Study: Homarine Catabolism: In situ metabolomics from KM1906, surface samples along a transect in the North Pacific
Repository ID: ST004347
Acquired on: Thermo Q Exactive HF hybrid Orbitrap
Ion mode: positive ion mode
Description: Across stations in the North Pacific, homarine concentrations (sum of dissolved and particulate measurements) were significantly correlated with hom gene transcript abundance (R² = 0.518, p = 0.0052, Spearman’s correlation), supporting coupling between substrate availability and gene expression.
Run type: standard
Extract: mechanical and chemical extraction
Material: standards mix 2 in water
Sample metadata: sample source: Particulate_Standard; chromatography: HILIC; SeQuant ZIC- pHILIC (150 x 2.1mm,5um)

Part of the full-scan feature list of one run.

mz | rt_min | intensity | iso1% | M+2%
121.065 | 10.17 | 2.3e4 | - | -
155.107 | 10.17 | 2.2e4 | - | -
154.086 | 10.18 | 2.2e4 | - | -
168.032 | 10.20 | 8.5e4 | - | -
111.081 | 10.20 | 3.5e4 | - | -
203.139 | 10.20 | 3.3e4 | - | -
326.907 | 10.20 | 2.7e4 | - | -
114.055 | 10.20 | 2.2e4 | - | -
174.058 | 10.23 | 3.6e4 | - | -
93.045 | 10.23 | 2.7e4 | - | -
108.081 | 10.23 | 2.7e4 | - | -
164.136 | 10.23 | 2.7e4 | - | -
552.871 | 10.23 | 2.7e4 | - | -
183.102 | 10.23 | 2.2e4 | - | -
140.986 | 10.23 | 2.2e4 | - | -
127.074 | 10.25 | 6.6e4 | - | -
211.096 | 10.25 | 2.2e4 | - | -
162.076 | 10.26 | 2.7e4 | - | -
166.050 | 10.28 | 2.9e4 | - | -
60.058 | 10.29 | 9.0e4 | - | -
188.128 | 10.29 | 2.7e4 | - | -
371.327 | 10.29 | 2.2e4 | - | -
222.068 | 10.29 | 2.2e4 | - | -
338.870 | 10.29 | 2.2e4 | - | -
382.877 | 10.31 | 3.9e4 | - | -
130.123 | 10.31 | 2.4e4 | - | -
668.138 | 10.32 | 9.6e4 | - | -
732.078 | 10.32 | 4.1e4 | - | -
478.865 | 10.32 | 3.6e4 | - | -
399.891 | 10.32 | 3.2e4 | - | -
168.946 | 10.32 | 2.5e4 | - | -
531.141 | 10.32 | 2.4e4 | - | -
227.175 | 10.32 | 2.2e4 | - | -
111.092 | 10.36 | 1.5e5 | - | -
400.888 | 10.36 | 1.3e5 | - | -
333.570 | 10.36 | 7.9e4 | - | -
191.111 | 10.36 | 4.2e4 | - | -
227.089 | 10.36 | 2.8e4 | - | -
766.092 | 10.36 | 2.6e4 | - | -
436.343 | 10.36 | 2.5e4 | - | -
726.099 | 10.37 | 7.1e4 | 37 | -
176.092 | 10.37 | 4.1e4 | - | -
788.073 | 10.37 | 2.7e4 | - | -
234.918 | 10.37 | 2.2e4 | - | -
211.169 | 10.37 | 2.1e4 | - | -
327.078 | 10.37 | 2.1e4 | - | -
174.994 | 10.39 | 2.6e4 | - | -
710.096 | 10.42 | 9.0e4 | 35 | -
250.051 | 10.42 | 6.9e4 | - | -
105.045 | 10.42 | 3.4e4 | - | -
144.928 | 10.42 | 2.7e4 | - | -
214.180 | 10.42 | 2.2e4 | - | -
689.118 | 10.44 | 6.4e4 | - | -
658.247 | 10.44 | 3.8e4 | - | -
125.096 | 10.44 | 2.6e4 | - | -
144.138 | 10.44 | 2.3e4 | - | -
169.122 | 10.44 | 2.1e4 | - | -
121.966 | 10.45 | 3.0e4 | - | -
311.074 | 10.45 | 2.9e4 | - | -
187.060 | 10.45 | 2.7e4 | - | -
384.403 | 10.45 | 2.3e4 | - | -
536.166 | 10.45 | 2.3e4 | - | -
185.154 | 10.45 | 2.1e4 | - | -
218.063 | 10.47 | 6.7e4 | - | -
225.037 | 10.47 | 3.3e4 | - | -
276.003 | 10.47 | 3.0e4 | - | -
206.140 | 10.47 | 2.5e4 | - | -
196.975 | 10.48 | 2.8e4 | - | -
233.040 | 10.48 | 2.5e4 | - | -
390.964 | 10.48 | 2.2e4 | - | -
213.037 | 10.50 | 1.1e5 | - | -
230.916 | 10.50 | 2.9e4 | - | -
133.097 | 10.51 | 2.5e4 | - | -
257.063 | 10.53 | 7.6e4 | - | -
137.046 | 10.58 | 2.9e4 | - | -
431.185 | 10.58 | 2.4e4 | - | -
60.058 | 10.59 | 9.5e4 | - | -
240.145 | 10.59 | 3.9e4 | - | -
123.117 | 10.59 | 2.2e4 | - | -
624.166 | 10.61 | 4.5e4 | - | -
171.065 | 10.61 | 3.4e4 | - | -
680.480 | 10.61 | 2.9e4 | - | -
602.184 | 10.63 | 1.2e5 | 21 | -
158.037 | 10.64 | 4.5e4 | - | -
221.979 | 10.64 | 4.2e4 | - | -
473.964 | 10.64 | 3.9e4 | - | -
355.368 | 10.64 | 2.8e4 | - | -
174.113 | 10.64 | 2.2e4 | - | -
333.040 | 10.66 | 1.4e5 | - | -
188.092 | 10.66 | 4.9e4 | - | -
157.032 | 10.66 | 3.5e4 | - | -
215.970 | 10.66 | 2.6e4 | - | -
311.058 | 10.67 | 1.1e5 | - | -
229.068 | 10.67 | 2.7e4 | - | -
389.102 | 10.67 | 2.7e4 | - | -
206.102 | 10.69 | 3.0e4 | - | -
173.059 | 10.71 | 7.3e4 | - | -
219.041 | 10.72 | 1.1e5 | - | -
488.065 | 10.72 | 8.7e4 | - | -
265.052 | 10.72 | 7.1e4 | - | -
355.022 | 10.72 | 6.1e4 | - | -
97.065 | 10.72 | 2.7e4 | - | -
201.992 | 10.72 | 2.5e4 | - | -
255.084 | 10.74 | 1.0e5 | - | -
377.004 | 10.74 | 5.0e4 | - | -
323.021 | 10.74 | 4.9e4 | - | -
193.988 | 10.74 | 4.5e4 | - | -
510.047 | 10.74 | 3.4e4 | - | -
203.074 | 10.74 | 3.1e4 | - | -
213.073 | 10.74 | 2.7e4 | - | -
478.977 | 10.74 | 2.2e4 | - | -
340.268 | 10.74 | 2.1e4 | - | -
324.077 | 10.75 | 5.9e4 | - | -
352.909 | 10.75 | 4.7e4 | - | -
274.932 | 10.75 | 3.5e4 | - | -
396.055 | 10.75 | 3.2e4 | - | -
132.066 | 10.75 | 3.1e4 | - | -
532.029 | 10.75 | 2.3e4 | - | -
145.086 | 10.77 | 8.7e4 | - | -
96.045 | 10.77 | 7.1e4 | - | -
96.056 | 10.77 | 6.2e4 | - | -
85.051 | 10.77 | 4.5e4 | - | -
120.056 | 10.77 | 4.3e4 | - | -
159.022 | 10.77 | 4.1e4 | - | -
91.042 | 10.77 | 3.9e4 | - | -
137.057 | 10.77 | 2.8e4 | - | -
127.087 | 10.77 | 2.5e4 | - | -
109.076 | 10.77 | 2.5e4 | - | -
84.081 | 10.77 | 2.4e4 | - | -
227.290 | 10.77 | 2.3e4 | - | -
106.066 | 10.77 | 2.2e4 | - | -
261.121 | 10.79 | 8.0e4 | - | -
190.050 | 10.79 | 4.7e4 | - | -
400.999 | 10.79 | 4.4e4 | - | -
418.037 | 10.79 | 3.4e4 | - | -
111.031 | 10.79 | 3.3e4 | - | -
381.948 | 10.79 | 3.3e4 | - | -
107.061 | 10.79 | 3.1e4 | - | -
551.942 | 10.79 | 2.7e4 | - | -
84.056 | 10.79 | 2.5e4 | - | -
157.032 | 10.79 | 2.5e4 | - | -
113.046 | 10.79 | 2.5e4 | - | -
144.081 | 10.79 | 2.1e4 | - | -
294.005 | 10.79 | 2.1e4 | - | -
208.108 | 10.80 | 4.3e4 | - | -
209.101 | 10.80 | 3.2e4 | - | -
108.045 | 10.80 | 3.0e4 | - | -
263.011 | 10.80 | 2.6e4 | - | -
330.998 | 10.80 | 2.4e4 | - | -
99.045 | 10.82 | 4.6e4 | - | -
260.074 | 10.82 | 2.7e4 | - | -
139.112 | 10.82 | 2.2e4 | - | -
371.327 | 10.82 | 2.2e4 | - | -
241.030 | 10.83 | 1.5e5 | - | -
112.023 | 10.83 | 5.9e4 | - | -
158.081 | 10.83 | 3.4e4 | - | -
366.109 | 10.83 | 3.3e4 | - | -
227.175 | 10.83 | 2.9e4 | - | -
313.996 | 10.83 | 2.5e4 | - | -
111.092 | 10.85 | 1.3e5 | - | -
243.048 | 10.85 | 9.5e4 | - | -
193.095 | 10.85 | 3.2e4 | - | -
198.149 | 10.85 | 2.7e4 | - | -
92.017 | 10.86 | 7.9e4 | - | -
180.073 | 10.86 | 4.3e4 | - | -
188.004 | 10.88 | 1.2e5 | - | -
120.066 | 10.88 | 5.4e4 | - | -
147.076 | 10.88 | 4.5e4 | - | -
266.173 | 10.88 | 2.8e4 | - | -
288.290 | 10.88 | 2.3e4 | - | -
127.075 | 10.88 | 2.3e4 | - | -
197.042 | 10.88 | 2.1e4 | - | -
126.022 | 10.88 | 2.1e4 | - | -
153.991 | 10.89 | 1.0e5 | - | -
148.121 | 10.89 | 5.1e4 | - | -
105.045 | 10.89 | 4.0e4 | - | -
193.984 | 10.89 | 3.1e4 | - | -
241.003 | 10.89 | 2.4e4 | - | -
313.960 | 10.89 | 2.3e4 | - | -
227.089 | 10.91 | 2.4e4 | - | -
182.073 | 10.91 | 2.4e4 | - | -
384.403 | 10.91 | 2.3e4 | - | -
146.092 | 10.92 | 3.8e4 | - | -
130.050 | 10.92 | 3.2e4 | - | -
139.076 | 10.92 | 2.6e4 | - | -
161.092 | 10.94 | 3.0e4 | - | -
105.070 | 10.94 | 2.2e4 | - | -
130.123 | 10.94 | 2.1e4 | - | -
357.099 | 10.96 | 2.1e4 | - | -
397.915 | 10.97 | 3.6e4 | - | -
202.964 | 10.97 | 3.2e4 | - | -
227.201 | 10.97 | 2.3e4 | - | -
425.267 | 10.97 | 2.2e4 | - | -
174.039 | 10.99 | 1.2e5 | - | -
60.058 | 10.99 | 1.0e5 | - | -
186.076 | 10.99 | 4.1e4 | - | -
401.887 | 10.99 | 3.9e4 | - | -
91.055 | 11.00 | 9.3e4 | - | -
113.071 | 11.00 | 8.9e4 | - | -
294.952 | 11.00 | 7.7e4 | - | -
226.069 | 11.00 | 4.0e4 | - | -
315.301 | 11.00 | 3.5e4 | - | -
139.027 | 11.00 | 3.4e4 | - | -
147.080 | 11.00 | 3.3e4 | - | -
133.061 | 11.00 | 3.0e4 | - | -
108.081 | 11.00 | 2.6e4 | - | -
422.870 | 11.00 | 2.4e4 | - | -
240.919 | 11.00 | 2.2e4 | - | -
230.916 | 11.02 | 7.0e4 | - | -
86.097 | 11.02 | 6.8e4 | - | -
168.946 | 11.02 | 3.4e4 | - | -
140.143 | 11.02 | 3.3e4 | - | -
272.143 | 11.02 | 2.6e4 | - | -
268.104 | 11.02 | 2.5e4 | - | -
170.154 | 11.02 | 2.4e4 | - | -
143.154 | 11.02 | 2.4e4 | - | -
304.248 | 11.02 | 2.3e4 | - | -
424.264 | 11.03 | 5.2e4 | - | -
401.142 | 11.03 | 3.7e4 | - | -
183.102 | 11.03 | 3.1e4 | - | -
140.986 | 11.03 | 2.5e4 | - | -
209.154 | 11.03 | 2.4e4 | - | -
121.029 | 11.03 | 2.1e4 | - | -
138.055 | 11.03 | 2.1e4 | - | -
335.978 | 11.05 | 3.5e4 | - | -
258.206 | 11.05 | 2.7e4 | - | -
145.660 | 11.05 | 2.7e4 | - | -
390.965 | 11.05 | 2.5e4 | - | -
185.117 | 11.05 | 2.5e4 | - | -
160.074 | 11.06 | 9.2e4 | - | -
147.115 | 11.06 | 7.9e4 | - | -
231.024 | 11.06 | 3.9e4 | - | -
164.136 | 11.06 | 2.6e4 | - | -
366.374 | 11.06 | 2.4e4 | - | -
107.086 | 11.06 | 2.2e4 | - | -
122.060 | 11.06 | 2.2e4 | - | -
152.071 | 11.06 | 2.1e4 | - | -
203.617 | 11.08 | 4.6e4 | - | -
300.885 | 11.08 | 4.1e4 | - | -
167.107 | 11.08 | 2.8e4 | - | -
304.900 | 11.08 | 2.5e4 | - | -
215.164 | 11.08 | 2.4e4 | - | -
113.071 | 11.09 | 1.2e5 | - | -
60.058 | 11.09 | 1.1e5 | - | -
60.082 | 11.09 | 5.0e4 | - | -
427.050 | 11.09 | 4.4e4 | - | -
265.177 | 11.09 | 4.2e4 | - | -
144.928 | 11.09 | 3.8e4 | - | -
175.119 | 11.09 | 3.7e4 | - | -
234.918 | 11.09 | 3.7e4 | - | -
113.060 | 11.09 | 3.0e4 | - | -
146.577 | 11.09 | 2.9e4 | - | -
208.170 | 11.09 | 2.8e4 | - | -
166.050 | 11.09 | 2.8e4 | - | -
117.960 | 11.09 | 2.3e4 | - | -
392.034 | 11.11 | 1.4e5 | - | -
402.885 | 11.11 | 3.6e4 | - | -
155.107 | 11.11 | 2.7e4 | - | -
629.982 | 11.11 | 2.7e4 | - | -
449.032 | 11.11 | 2.6e4 | - | -
341.104 | 11.12 | 9.7e4 | - | -
148.122 | 11.12 | 9.5e4 | - | -
217.130 | 11.12 | 5.6e4 | - | -
470.012 | 11.12 | 4.7e4 | - | -
214.006 | 11.12 | 4.5e4 | - | -
414.016 | 11.12 | 4.3e4 | - | -
552.004 | 11.12 | 3.4e4 | - | -
340.083 | 11.12 | 3.2e4 | - | -
368.098 | 11.14 | 7.9e4 | - | -
360.181 | 11.14 | 4.0e4 | - | -
534.017 | 11.14 | 3.7e4 | - | -
399.891 | 11.14 | 3.3e4 | - | -
181.122 | 11.14 | 3.1e4 | - | -
172.153 | 11.14 | 2.8e4 | - | -
145.097 | 11.14 | 2.7e4 | - | -
420.332 | 11.14 | 2.5e4 | - | -
448.030 | 11.15 | 1.2e5 | - | -
148.125 | 11.15 | 3.5e4 | - | -
189.113 | 11.15 | 3.4e4 | - | -
123.117 | 11.15 | 2.6e4 | - | -
199.054 | 11.15 | 2.5e4 | - | -
139.075 | 11.15 | 2.3e4 | - | -
410.166 | 11.17 | 4.6e4 | - | -
438.198 | 11.17 | 4.5e4 | - | -
129.066 | 11.17 | 3.7e4 | - | -
504.025 | 11.17 | 3.5e4 | - | -
231.159 | 11.17 | 2.8e4 | - | -
66.035 | 11.17 | 2.8e4 | - | -
378.863 | 11.17 | 2.4e4 | - | -
77.039 | 11.18 | 4.0e4 | - | -
181.014 | 11.18 | 3.9e4 | - | -
469.938 | 11.18 | 3.7e4 | - | -
227.290 | 11.18 | 3.2e4 | - | -
384.359 | 11.18 | 2.2e4 | - | -
143.040 | 11.18 | 2.2e4 | - | -
136.062 | 11.20 | 1.5e5 | - | -
415.121 | 11.20 | 1.1e5 | - | -
353.936 | 11.20 | 9.3e4 | - | -
316.285 | 11.20 | 2.9e4 | - | -
73.065 | 11.21 | 2.8e4 | - | -
128.107 | 11.21 | 2.7e4 | - | -
174.113 | 11.21 | 2.5e4 | - | -
132.077 | 11.23 | 9.9e4 | - | -
312.041 | 11.23 | 9.9e4 | - | -
192.024 | 11.23 | 9.4e4 | - | -
170.042 | 11.23 | 6.0e4 | - | -
103.087 | 11.23 | 5.5e4 | - | -
85.077 | 11.23 | 3.4e4 | - | -
234.185 | 11.23 | 3.2e4 | - | -
227.183 | 11.23 | 3.1e4 | - | -
419.316 | 11.23 | 2.8e4 | - | -
289.249 | 11.23 | 2.7e4 | - | -
227.212 | 11.23 | 2.6e4 | - | -
131.163 | 11.23 | 2.3e4 | - | -
195.088 | 11.23 | 2.3e4 | - | -
60.058 | 11.24 | 1.1e5 | - | -
398.041 | 11.24 | 6.7e4 | - | -
198.149 | 11.24 | 2.8e4 | - | -
304.248 | 11.24 | 2.6e4 | - | -
136.076 | 11.24 | 2.1e4 | - | -
536.166 | 11.24 | 2.1e4 | - | -
70.029 | 11.26 | 4.1e4 | - | -
105.045 | 11.26 | 3.6e4 | - | -
153.091 | 11.26 | 2.7e4 | - | -
153.060 | 11.26 | 2.7e4 | - | -
111.067 | 11.26 | 2.1e4 | - | -
106.050 | 11.27 | 8.8e4 | - | -
203.176 | 11.27 | 5.9e4 | - | -
195.122 | 11.27 | 4.2e4 | - | -
443.099 | 11.27 | 2.9e4 | - | -
60.067 | 11.27 | 2.8e4 | - | -
172.153 | 11.27 | 2.3e4 | - | -
191.164 | 11.27 | 2.2e4 | - | -
687.102 | 11.29 | 9.1e4 | - | -
91.055 | 11.29 | 8.6e4 | - | -
226.038 | 11.29 | 8.1e4 | - | -
292.014 | 11.29 | 7.5e4 | - | -
165.991 | 11.29 | 4.1e4 | - | -
697.090 | 11.29 | 3.9e4 | - | -
675.108 | 11.29 | 3.8e4 | 61 | -
268.104 | 11.29 | 3.0e4 | - | -
340.348 | 11.29 | 3.0e4 | - | -
123.117 | 11.29 | 2.8e4 | - | -
293.060 | 11.29 | 2.7e4 | - | -
216.093 | 11.29 | 2.2e4 | - | -
725.086 | 11.30 | 5.2e4 | - | -
89.043 | 11.30 | 3.9e4 | - | -
355.369 | 11.30 | 2.9e4 | - | -
161.129 | 11.30 | 2.9e4 | - | -
169.122 | 11.30 | 2.8e4 | - | -
133.061 | 11.30 | 2.5e4 | - | -
294.206 | 11.30 | 2.5e4 | - | -
197.154 | 11.30 | 2.3e4 | - | -
127.075 | 11.30 | 2.2e4 | - | -
708.081 | 11.32 | 1.1e5 | 31 | -
764.076 | 11.32 | 5.9e4 | 40 | -
742.093 | 11.32 | 2.6e4 | - | -
386.049 | 11.32 | 2.4e4 | - | -
366.373 | 11.32 | 2.4e4 | - | -
271.104 | 11.32 | 2.3e4 | - | -
122.060 | 11.34 | 2.3e4 | - | -
542.069 | 11.35 | 4.5e4 | - | -
284.295 | 11.35 | 2.7e4 | - | -
209.104 | 11.37 | 1.1e5 | - | -
197.042 | 11.37 | 8.9e4 | - | -
724.084 | 11.37 | 8.0e4 | - | -
305.091 | 11.37 | 6.6e4 | - | -
122.072 | 11.37 | 5.5e4 | - | -
146.093 | 11.37 | 4.8e4 | - | -
288.290 | 11.37 | 3.3e4 | - | -
206.140 | 11.37 | 2.8e4 | - | -
239.128 | 11.37 | 2.7e4 | - | -
241.030 | 11.37 | 2.5e4 | - | -
138.066 | 11.37 | 2.5e4 | - | -
169.086 | 11.37 | 2.1e4 | - | -
271.078 | 11.38 | 1.6e5 | - | -
198.087 | 11.38 | 9.4e4 | - | -
93.045 | 11.38 | 6.9e4 | - | -
141.983 | 11.38 | 6.1e4 | - | -
354.099 | 11.38 | 4.8e4 | - | -
391.077 | 11.38 | 2.9e4 | - | -
241.060 | 11.38 | 2.7e4 | - | -
117.960 | 11.38 | 2.3e4 | - | -
688.104 | 11.38 | 2.2e4 | - | -
316.285 | 11.38 | 2.2e4 | - | -
123.964 | 11.38 | 2.1e4 | - | -
164.082 | 11.40 | 3.9e4 | - | -
265.070 | 11.41 | 4.7e4 | - | -
139.112 | 11.41 | 2.7e4 | - | -
250.093 | 11.41 | 2.1e4 | - | -
60.058 | 11.43 | 1.2e5 | - | -
89.071 | 11.43 | 5.5e4 | - | -
424.088 | 11.43 | 3.0e4 | - | -
446.070 | 11.43 | 2.6e4 | - | -
115.076 | 11.43 | 2.4e4 | - | -
176.128 | 11.43 | 2.3e4 | - | -
233.122 | 11.43 | 2.3e4 | - | -
410.108 | 11.44 | 2.4e4 | - | -
71.061 | 11.44 | 2.1e4 | - | -
310.045 | 11.46 | 3.7e4 | - | -
